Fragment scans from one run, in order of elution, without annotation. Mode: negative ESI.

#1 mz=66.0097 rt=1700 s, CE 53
|m/z|intensity|
|:-:|:-:|
|59.1403|2|
|66.0098|100|

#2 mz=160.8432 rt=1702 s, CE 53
|m/z|intensity|
|:-:|:-:|
|56.6940|2|
|63.5192|2|
|84.6623|2|
|91.9910|4|
|108.8946|2|
|149.4700|2|
|160.8434|100|

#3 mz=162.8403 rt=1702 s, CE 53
|m/z|intensity|
|:-:|:-:|
|61.9884|59|
|91.9920|3|
|112.1486|3|
|125.9100|3|
|162.8404|100|

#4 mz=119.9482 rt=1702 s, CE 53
|m/z|intensity|
|:-:|:-:|
|61.9883|100|

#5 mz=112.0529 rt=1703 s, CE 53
|m/z|intensity|
|:-:|:-:|
|72.4730|11|
|73.5878|13|
|91.9918|16|
|92.2226|14|
|106.3307|13|
|112.0533|100|

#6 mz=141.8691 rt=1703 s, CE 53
|m/z|intensity|
|:-:|:-:|
|53.3357|51|
|70.4716|55|
|91.9930|71|
|99.9268|100|
|116.3507|55|
|125.1861|65|
|125.3342|59|
|141.8701|64|

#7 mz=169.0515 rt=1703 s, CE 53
|m/z|intensity|
|:-:|:-:|
|56.0683|87|
|62.0209|90|
|64.0203|88|
|68.9311|81|
|78.9593|93|
|83.0146|100|
|102.9231|91|

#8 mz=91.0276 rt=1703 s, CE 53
|m/z|intensity|
|:-:|:-:|
|60.5437|78|
|60.9131|86|
|65.1583|100|
|82.7025|83|

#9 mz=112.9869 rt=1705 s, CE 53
|m/z|intensity|
|:-:|:-:|
|68.9958|100|
|112.9871|4|

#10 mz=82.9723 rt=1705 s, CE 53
|m/z|intensity|
|:-:|:-:|
|60.1733|100|

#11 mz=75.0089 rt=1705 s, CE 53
|m/z|intensity|
|:-:|:-:|
|64.8156|17|
|75.0089|100|

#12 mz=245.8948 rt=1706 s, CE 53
|m/z|intensity|
|:-:|:-:|
|61.9883|100|
|91.9902|2|

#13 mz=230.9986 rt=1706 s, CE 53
|m/z|intensity|
|:-:|:-:|
|61.9884|19|
|68.9959|100|
|77.0333|15|
|91.9921|24|
|148.1085|18|
|171.9586|20|
|172.0688|22|
|178.9484|22|

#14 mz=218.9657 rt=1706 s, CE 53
|m/z|intensity|
|:-:|:-:|
|50.9446|8|
|61.9884|100|
|68.9959|45|
|91.9928|14|
|154.9482|25|
|172.9594|13|
|197.7949|11|
|199.9797|12|

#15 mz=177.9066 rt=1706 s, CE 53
|m/z|intensity|
|:-:|:-:|
|53.6652|10|
|61.9883|100|
|64.5382|9|
|68.6044|9|
|71.6058|10|
|74.2940|11|
|82.6998|10|
|99.5331|12|
|99.8149|10|
|128.0099|12|
|147.4202|11|

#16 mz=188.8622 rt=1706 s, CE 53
|m/z|intensity|
|:-:|:-:|
|61.9883|100|
|63.0606|16|
|91.9937|21|
|142.8701|47|
|187.0509|16|

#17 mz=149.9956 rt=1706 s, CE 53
|m/z|intensity|
|:-:|:-:|
|53.3090|47|
|62.4292|54|
|69.3247|57|
|85.6101|56|
|88.8253|64|
|91.9918|82|
|92.9289|100|
|145.3841|68|

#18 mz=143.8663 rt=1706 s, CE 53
|m/z|intensity|
|:-:|:-:|
|68.5913|87|
|70.5520|75|
|71.1863|100|
|71.2778|76|
|71.3399|84|
|90.7750|82|
|106.7260|88|

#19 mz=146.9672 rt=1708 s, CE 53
|m/z|intensity|
|:-:|:-:|
|61.9884|100|

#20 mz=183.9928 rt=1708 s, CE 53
|m/z|intensity|
|:-:|:-:|
|57.9756|4|
|68.9958|100|
|69.9993|51|
|85.0498|3|
|112.9869|9|
|113.9906|19|
|182.0835|3|

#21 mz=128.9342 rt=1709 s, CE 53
|m/z|intensity|
|:-:|:-:|
|53.1426|14|
|56.6463|15|
|62.8146|16|
|67.6606|16|
|84.9436|100|
|88.5449|18|
|103.0294|17|
|105.4246|18|
|126.9185|18|

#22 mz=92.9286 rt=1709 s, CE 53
|m/z|intensity|
|:-:|:-:|
|65.0147|100|
|65.9987|39|
|92.9292|57|

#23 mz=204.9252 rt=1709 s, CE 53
|m/z|intensity|
|:-:|:-:|
|61.9884|100|
|89.4082|5|
|92.3197|5|
|119.9482|6|
|127.1764|5|

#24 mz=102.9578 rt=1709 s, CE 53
|m/z|intensity|
|:-:|:-:|
|59.0138|62|
|61.9883|100|
|83.9547|58|

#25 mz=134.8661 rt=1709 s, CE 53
|m/z|intensity|
|:-:|:-:|
|65.0145|34|
|89.0252|14|
|90.1126|9|
|92.0263|85|
|134.8667|100|

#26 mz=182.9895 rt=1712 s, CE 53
|m/z|intensity|
|:-:|:-:|
|68.9958|100|
|112.9869|26|

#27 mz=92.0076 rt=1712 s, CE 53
|m/z|intensity|
|:-:|:-:|
|65.4479|100|
|69.7316|95|
|72.0790|99|

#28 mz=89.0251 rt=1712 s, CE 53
|m/z|intensity|
|:-:|:-:|
|60.9158|3|
|70.0515|4|
|74.0312|3|
|89.0251|100|

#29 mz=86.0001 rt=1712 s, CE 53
|m/z|intensity|
|:-:|:-:|
|71.1262|8|
|86.0003|100|

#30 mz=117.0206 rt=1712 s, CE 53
|m/z|intensity|
|:-:|:-:|
|73.0297|100|
|90.0103|12|
|91.9935|23|
|99.9268|38|
|117.0209|34|

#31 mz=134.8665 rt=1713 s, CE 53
|m/z|intensity|
|:-:|:-:|
|65.0145|43|
|89.0251|23|
|90.0207|11|
|92.0261|90|
|134.8664|100|

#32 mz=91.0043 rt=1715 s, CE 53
|m/z|intensity|
|:-:|:-:|
|57.1587|100|
|59.5111|90|
|64.3786|77|
|70.6302|67|

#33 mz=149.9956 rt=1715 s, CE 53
|m/z|intensity|
|:-:|:-:|
|80.1306|24|
|80.8196|22|
|91.9919|39|
|106.0059|50|
|146.2002|23|
|149.9958|100|

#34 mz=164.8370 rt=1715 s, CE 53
|m/z|intensity|
|:-:|:-:|
|61.9884|16|
|65.0443|7|
|76.0278|7|
|144.0699|8|
|164.8371|100|

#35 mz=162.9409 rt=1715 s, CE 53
|m/z|intensity|
|:-:|:-:|
|53.0210|3|
|61.9884|100|
|62.9044|3|
|68.9154|3|
|91.9894|6|
|96.0127|4|
|129.9039|4|
|140.1675|4|

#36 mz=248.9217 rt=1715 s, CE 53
|m/z|intensity|
|:-:|:-:|
|55.9764|11|
|61.9884|24|
|91.9901|12|
|99.9267|100|
|108.0552|10|

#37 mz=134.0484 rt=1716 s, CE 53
|m/z|intensity|
|:-:|:-:|
|57.2094|14|
|60.7841|17|
|68.5183|17|
|68.8313|14|
|92.0263|26|
|107.0378|30|
|134.0487|100|

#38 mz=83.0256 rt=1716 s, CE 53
|m/z|intensity|
|:-:|:-:|
|77.5174|15|
|78.9871|16|
|83.0255|100|

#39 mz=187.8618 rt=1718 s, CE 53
|m/z|intensity|
|:-:|:-:|
|61.9883|100|
|141.8695|63|
|159.8800|42|
|187.8625|7|

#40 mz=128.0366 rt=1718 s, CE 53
|m/z|intensity|
|:-:|:-:|
|51.9374|7|
|54.0462|8|
|80.2643|8|
|117.2370|9|
|128.0369|100|

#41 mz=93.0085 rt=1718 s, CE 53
|m/z|intensity|
|:-:|:-:|
|64.0065|30|
|65.0145|79|
|65.9984|43|
|93.0103|100|

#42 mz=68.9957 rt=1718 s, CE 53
|m/z|intensity|
|:-:|:-:|
|56.5805|100|

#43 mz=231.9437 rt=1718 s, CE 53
|m/z|intensity|
|:-:|:-:|
|61.9883|100|
|74.9508|3|
|91.9917|4|
|99.9269|14|
|146.9677|3|
|186.9337|3|
|222.2674|3|

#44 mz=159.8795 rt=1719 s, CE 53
|m/z|intensity|
|:-:|:-:|
|61.9883|100|
|78.0666|15|
|91.9913|41|
|138.9051|16|
|141.8694|50|
|159.8803|65|

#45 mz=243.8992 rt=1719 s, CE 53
|m/z|intensity|
|:-:|:-:|
|57.9774|5|
|61.9883|100|
|73.0295|5|
|91.9929|6|
|181.0211|6|

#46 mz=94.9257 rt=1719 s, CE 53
|m/z|intensity|
|:-:|:-:|
|50.0759|40|
|57.5330|44|
|62.4701|48|
|65.3190|45|
|92.4015|50|
|94.9260|100|

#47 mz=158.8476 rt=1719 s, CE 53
|m/z|intensity|
|:-:|:-:|
|91.9885|46|
|91.9931|40|
|92.8666|36|
|105.9293|37|
|158.8477|100|

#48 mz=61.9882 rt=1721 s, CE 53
|m/z|intensity|
|:-:|:-:|
|61.9883|100|

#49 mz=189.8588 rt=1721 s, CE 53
|m/z|intensity|
|:-:|:-:|
|61.9884|100|
|91.9909|3|
|143.8666|60|
|161.8771|38|
|189.8593|5|

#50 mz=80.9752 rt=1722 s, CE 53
|m/z|intensity|
|:-:|:-:|
|51.1501|90|
|56.0477|90|
|79.2072|100|

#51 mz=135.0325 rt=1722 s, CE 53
|m/z|intensity|
|:-:|:-:|
|65.0145|43|
|66.0098|13|
|91.9890|23|
|91.9942|18|
|92.0261|100|
|135.0327|65|

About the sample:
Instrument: Thermo Q Exactive Orbitrap
Run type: pooled QC
Run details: chromatography: HILIC; Merck SeQuant ZIC-HILIC (150 x 2.1 mm, 5 µm); treatment group: Quality Control; sample source: Quality Control; material: Duodenum
Title: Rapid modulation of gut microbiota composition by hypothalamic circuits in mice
